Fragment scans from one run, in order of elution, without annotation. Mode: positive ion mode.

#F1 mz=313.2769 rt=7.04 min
INTENSE [50-100%]: [313.2764]
MODERATE [15-50%]: [149.0590]
FAINT [0-15%]: [86.1058,100.0763,123.1171,125.0905,127.0333,139.0701,190.0972,194.2000,252.2251,295.1575,300.0567,311.2388]

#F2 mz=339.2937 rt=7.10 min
INTENSE [50-100%]: [337.1096,339.2958]
FAINT [0-15%]: [83.0866,95.0877,337.2381]

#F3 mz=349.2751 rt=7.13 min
INTENSE [50-100%]: [349.2759]
FAINT [0-15%]: [86.0972,92.0572,172.9973,179.0741,189.1296,193.1232,216.0734,239.1392,241.1588,263.2437,305.2243,347.1383,347.1814]

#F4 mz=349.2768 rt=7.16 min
INTENSE [50-100%]: [349.2777]
FAINT [0-15%]: [124.1028,135.1242,140.0635,182.0701,184.0799,200.0920,227.2009,259.1106,277.1444,286.1024,333.2995,345.3451,347.2425]

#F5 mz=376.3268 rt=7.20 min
INTENSE [50-100%]: [121.0664,376.3281]
MODERATE [15-50%]: [265.2562]
FAINT [0-15%]: [109.1024,111.0580,135.1158,138.0915,153.0626,196.1239,337.2272,339.2944,340.2986,357.2494,357.2983]

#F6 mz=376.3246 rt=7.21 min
INTENSE [50-100%]: [376.3271]
MODERATE [15-50%]: [121.0649,138.0938]
FAINT [0-15%]: [81.0757,122.0698,169.0388,175.0324,179.0937,242.9553,247.1994,280.9495,293.2178,337.2097,354.3726]

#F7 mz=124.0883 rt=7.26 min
INTENSE [50-100%]: [124.0884]
FAINT [0-15%]: [83.0619,84.0482,84.0764,107.0627]

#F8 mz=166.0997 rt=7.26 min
INTENSE [50-100%]: [124.0892,166.1010]
FAINT [0-15%]: [84.0448,107.0598,125.0708,125.0942,139.0641,148.0847]

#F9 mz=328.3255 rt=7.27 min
INTENSE [50-100%]: [328.3273]
FAINT [0-15%]: [81.0691,85.1014,90.0556,93.0558,133.0262,155.1117,187.1098,203.1021,207.1774,243.2989,269.1411,281.2663,326.1425]

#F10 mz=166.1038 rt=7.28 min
INTENSE [50-100%]: [124.0897]
FAINT [0-15%]: [80.9487,81.0349,82.0704,84.0289,107.0591,120.0868,125.0893,126.0873,148.0888,151.0126]

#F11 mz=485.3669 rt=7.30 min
INTENSE [50-100%]: [485.3688]
MODERATE [15-50%]: [313.2757]
FAINT [0-15%]: [115.0783,123.1179,144.1003,155.0368,162.1169,163.0779,191.1066,253.0076,296.2243,342.3088,483.2420,483.3752]

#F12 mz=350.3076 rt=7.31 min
INTENSE [50-100%]: [350.3080]
FAINT [0-15%]: [99.8594,154.9403,170.0300,184.0753,196.0767,211.1148,257.0962,295.9608,333.1515]

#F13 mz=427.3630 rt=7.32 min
INTENSE [50-100%]: [165.0929]
MODERATE [15-50%]: [205.1188,427.3652]
FAINT [0-15%]: [85.0045,85.0304,151.1133,166.1025,191.1019,203.1125,219.1378,304.2413,338.0443,411.3194,425.3529]

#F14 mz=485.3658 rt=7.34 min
INTENSE [50-100%]: [485.3687]
FAINT [0-15%]: [106.0523,140.0685,145.0500,162.1089,188.0720,215.1380,261.1919,313.2772,314.2686,315.2839,326.2240,338.1164,482.3867]

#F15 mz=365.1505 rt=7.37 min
INTENSE [50-100%]: [115.0794,140.0677,158.9669,168.0390,181.0861,196.8681,197.1197,201.1556,240.9982,251.0490,255.0712,295.0985,307.1463,345.2190]

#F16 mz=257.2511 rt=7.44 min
INTENSE [50-100%]: [257.2526]
MODERATE [15-50%]: [85.1009]
FAINT [0-15%]: [85.0336,89.0607,97.0696,101.0634,123.1159,125.0969,135.1156,153.1267,160.0847,173.1600,213.1082,239.2346]

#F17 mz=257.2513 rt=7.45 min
INTENSE [50-100%]: [257.2503]
FAINT [0-15%]: [83.0505,85.1016,89.0594,97.0671,97.1011,103.0766,117.0909,131.1118,144.1130,158.0828,164.1549,177.1638,237.2246]

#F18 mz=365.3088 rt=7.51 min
INTENSE [50-100%]: [365.3103]
MODERATE [15-50%]: [363.2931]
FAINT [0-15%]: [87.0474,122.0224,134.0858,141.0889,177.0157,203.1527,215.0249,215.1487,244.1071,319.2306,347.2978,349.1280]

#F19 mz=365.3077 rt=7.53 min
INTENSE [50-100%]: [365.3091]
MODERATE [15-50%]: [363.2926]
FAINT [0-15%]: [82.9470,209.0824,220.0290,251.1292,275.1313,281.9786,295.0165,322.0584,356.6575,360.9282,363.1719]

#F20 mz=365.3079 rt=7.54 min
INTENSE [50-100%]: [365.3087]
MODERATE [15-50%]: [363.2902]
FAINT [0-15%]: [87.0460,90.9786,158.9500,158.9693,219.1064,226.9522,243.9451,285.2936,305.2545,337.3042,347.2238,363.1865]

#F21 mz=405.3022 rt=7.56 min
INTENSE [50-100%]: [405.3032]
FAINT [0-15%]: [104.1119,123.0842,137.1325,164.9263,249.2624,250.1869,253.0617,255.1130,264.2775,267.1739,360.3307,366.2249,399.2980]

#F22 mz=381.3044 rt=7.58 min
INTENSE [50-100%]: [381.2996]
MODERATE [15-50%]: [157.0195,263.2425,338.3553,339.1789,357.2009]
FAINT [0-15%]: [81.0710,111.1164,181.1605,201.0019,245.2305,358.2081,379.1824,379.2230]

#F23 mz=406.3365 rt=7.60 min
INTENSE [50-100%]: [406.3336]
FAINT [0-15%]: [120.9891,121.0787,166.0700,184.0760,202.0695,205.0887,264.2751,287.0609,303.2226,349.1470,360.2910,360.3362,363.2495]

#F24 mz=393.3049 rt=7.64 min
INTENSE [50-100%]: [393.3021]
FAINT [0-15%]: [86.0988,109.0988,123.1260,163.1473,169.0423,295.1756,330.7493,331.2587,335.2144,376.1566,377.3340,391.1901,391.3272]

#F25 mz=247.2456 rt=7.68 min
INTENSE [50-100%]: [124.0881]
FAINT [0-15%]: [122.1060,125.0913,127.1247,129.1118,148.0971,163.0434,165.1119,174.1063,189.1006,191.0330,207.1240,212.1493,218.8743]

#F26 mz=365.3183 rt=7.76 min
INTENSE [50-100%]: [149.0235]
MODERATE [15-50%]: [90.9782,140.0739,181.0837,185.1302,191.1059,219.1391,231.1286,243.1186,249.1154,274.1024,349.1696,363.1563,363.2826]

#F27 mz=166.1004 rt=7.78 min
INTENSE [50-100%]: [124.0884,166.0999]
FAINT [0-15%]: [84.0452,85.0426,107.0624,120.0840,123.0618,123.8292,124.0381,125.0705,125.0933,142.9705,148.0877,149.0872]

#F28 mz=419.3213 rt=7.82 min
INTENSE [50-100%]: [419.3203]
FAINT [0-15%]: [89.0588,140.0533,148.0890,181.1275,216.9202,217.9238,226.9544,227.1809,267.2841,306.2878,391.6562,399.3442,417.3421]

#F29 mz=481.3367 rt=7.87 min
INTENSE [50-100%]: [339.2359]
MODERATE [15-50%]: [340.2356,481.3393]
FAINT [0-15%]: [165.0951,170.1384,219.1750,228.1601,337.1138,341.2437,341.3158,357.2619,367.6644,421.2551,421.3176]

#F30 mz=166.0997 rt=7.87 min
INTENSE [50-100%]: [124.0895,166.1014]
FAINT [0-15%]: [84.0468,107.0649,125.0725,125.0984]

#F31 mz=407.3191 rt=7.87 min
INTENSE [50-100%]: [153.0078,163.0786,169.0941,207.0621,223.1356,261.1948,270.9826,279.1228,295.9095,356.8027,363.7473,365.1772,404.9274,405.2328]

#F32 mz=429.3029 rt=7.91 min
INTENSE [50-100%]: [429.3046]
MODERATE [15-50%]: [327.2332,427.3061]
FAINT [0-15%]: [80.9486,82.9473,90.9781,145.1039,165.0951,283.1302,299.1342,313.2893,315.0532,328.2350,427.3510]

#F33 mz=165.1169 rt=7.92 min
INTENSE [50-100%]: [124.0895]
MODERATE [15-50%]: [148.0911,165.1169]
FAINT [0-15%]: [116.9729,120.0559,123.9379,125.0828,149.0730,150.0779]

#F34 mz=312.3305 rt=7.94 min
INTENSE [50-100%]: [312.3323]
MODERATE [15-50%]: [149.0621,270.2882]
FAINT [0-15%]: [88.0816,121.1024,125.9871,182.9694,226.0669,237.1226,242.8549,254.1956,271.2841,294.1447,300.2262]

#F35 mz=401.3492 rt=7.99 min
INTENSE [50-100%]: [401.3466]
MODERATE [15-50%]: [399.3153]
FAINT [0-15%]: [81.0717,113.0553,132.1059,133.1040,147.0912,175.0152,203.0500,231.2164,239.1780,323.2840,384.2444,399.2460]

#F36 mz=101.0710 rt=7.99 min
INTENSE [50-100%]: [101.0727]
FAINT [0-15%]: [98.0085,98.0620]

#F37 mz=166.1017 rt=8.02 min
INTENSE [50-100%]: [124.0889,166.1013]
MODERATE [15-50%]: [125.0762]
FAINT [0-15%]: [84.0446,96.0825]

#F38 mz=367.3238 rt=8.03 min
INTENSE [50-100%]: [367.3254]
MODERATE [15-50%]: [365.1428]
FAINT [0-15%]: [82.9492,83.0883,95.0933,123.0466,197.0880,205.8043,207.1028,237.1054,248.2072,305.2123,365.1053,365.2437]

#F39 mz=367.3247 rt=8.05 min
INTENSE [50-100%]: [367.3246]
MODERATE [15-50%]: [365.1426]
FAINT [0-15%]: [135.1207,151.0743,164.9965,181.0879,184.8924,211.1031,235.1488,268.1682,347.2226,352.3062,364.0226,365.2207]

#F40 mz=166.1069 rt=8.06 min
INTENSE [50-100%]: [124.0893]
FAINT [0-15%]: [81.0429,98.9569,107.0670,123.0761,127.0576,148.0897,150.0650]

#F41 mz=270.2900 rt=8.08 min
INTENSE [50-100%]: [152.0102,199.0775,211.0455,213.1182,230.1464]
MODERATE [15-50%]: [143.0845,144.0868,148.0875,167.0699,167.8634,202.1061,207.9436,230.0965,252.1478]

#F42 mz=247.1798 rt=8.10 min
INTENSE [50-100%]: [124.0900]
MODERATE [15-50%]: [125.0902]
FAINT [0-15%]: [80.9511,148.0914,149.0500,157.0754,165.1539,169.0924,174.9844,189.1169,206.1438]

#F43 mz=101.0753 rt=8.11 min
INTENSE [50-100%]: [101.0733]
FAINT [0-15%]: [83.0882]

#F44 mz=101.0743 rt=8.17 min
INTENSE [50-100%]: [101.0727]
MODERATE [15-50%]: [83.0858]
FAINT [0-15%]: [98.0089]

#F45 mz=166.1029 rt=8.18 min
INTENSE [50-100%]: [166.1003]
MODERATE [15-50%]: [124.0893]
FAINT [0-15%]: [83.0622,85.0412,107.0620,122.0756,125.0741,126.0859,127.0560,137.0864,148.0882]

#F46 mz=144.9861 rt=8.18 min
INTENSE [50-100%]: [121.9680]
MODERATE [15-50%]: [104.0449,131.9634,144.9838]
FAINT [0-15%]: [86.0619]

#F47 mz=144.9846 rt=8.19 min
INTENSE [50-100%]: [121.9679]
MODERATE [15-50%]: [85.0398,104.0489,131.9631,144.9849]
FAINT [0-15%]: [117.9585,121.9375,123.9699]

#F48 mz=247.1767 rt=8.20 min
INTENSE [50-100%]: [124.0882]
MODERATE [15-50%]: [125.0900]
FAINT [0-15%]: [80.9467,84.0459,107.9687,124.0543,148.0861,161.0791,162.9098,175.0892,182.2092,188.9289,189.1121,206.1407]

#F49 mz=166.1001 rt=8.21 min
INTENSE [50-100%]: [124.0901,166.1011]
FAINT [0-15%]: [107.0628,124.0612,125.0794,148.0877,150.0637]

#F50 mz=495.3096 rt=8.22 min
INTENSE [50-100%]: [495.3065]
FAINT [0-15%]: [90.9768,102.0815,184.8939,215.9575,226.9533,367.1774,404.7513,419.2643,450.3012,475.3108,492.2556,493.2917,493.5532]

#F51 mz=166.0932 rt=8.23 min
INTENSE [50-100%]: [124.0891]
FAINT [0-15%]: [125.0798,158.0581]

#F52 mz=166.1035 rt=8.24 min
INTENSE [50-100%]: [124.0888,166.1014]
FAINT [0-15%]: [124.0618,125.0804,125.0926,126.0753]

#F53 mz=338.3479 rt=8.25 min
INTENSE [50-100%]: [338.3516]
FAINT [0-15%]: [85.1035,109.1026,111.0818,121.0988,123.1193,135.1201,142.1289,160.8082,254.2661,283.3445,303.3107,321.3241,323.0477]

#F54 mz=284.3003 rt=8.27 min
INTENSE [50-100%]: [284.3002]
FAINT [0-15%]: [101.0641,139.0744,164.9335,177.1719,192.8719,200.2027,216.9362,234.9089,239.1305,265.2434,266.2872,267.2900,282.0183]

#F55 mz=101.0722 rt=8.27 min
INTENSE [50-100%]: [101.0719]
FAINT [0-15%]: [83.0862]

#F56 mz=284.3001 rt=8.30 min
INTENSE [50-100%]: [284.2986]
FAINT [0-15%]: [82.9434,90.9781,125.0966,150.0695,167.1522,170.0108,179.1841,187.0762,203.1443,222.8733,243.1634,261.8965,268.2705]

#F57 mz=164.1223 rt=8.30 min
INTENSE [50-100%]: [124.0892]
MODERATE [15-50%]: [148.0866]
FAINT [0-15%]: [83.0615,84.0480,105.0361,108.0099,124.0617,125.0940,129.9728]

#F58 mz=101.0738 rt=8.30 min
INTENSE [50-100%]: [101.0724]
MODERATE [15-50%]: [100.1131]
FAINT [0-15%]: [100.0767]

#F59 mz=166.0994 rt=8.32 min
INTENSE [50-100%]: [124.0899,166.1008]
FAINT [0-15%]: [84.0434,125.0882,148.0888]

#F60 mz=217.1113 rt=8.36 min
INTENSE [50-100%]: [217.1100]
FAINT [0-15%]: [80.9304,80.9483,90.9811,118.0926,159.1014,171.0160,176.0814,177.0811,189.0937]

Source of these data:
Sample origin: Homo sapiens
Acquired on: impact
Extract: ethanol-water (9:1)
Material: feces
Time: day 12
Clinical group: healthy
Method: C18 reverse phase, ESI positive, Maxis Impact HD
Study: Malawi Legume Study
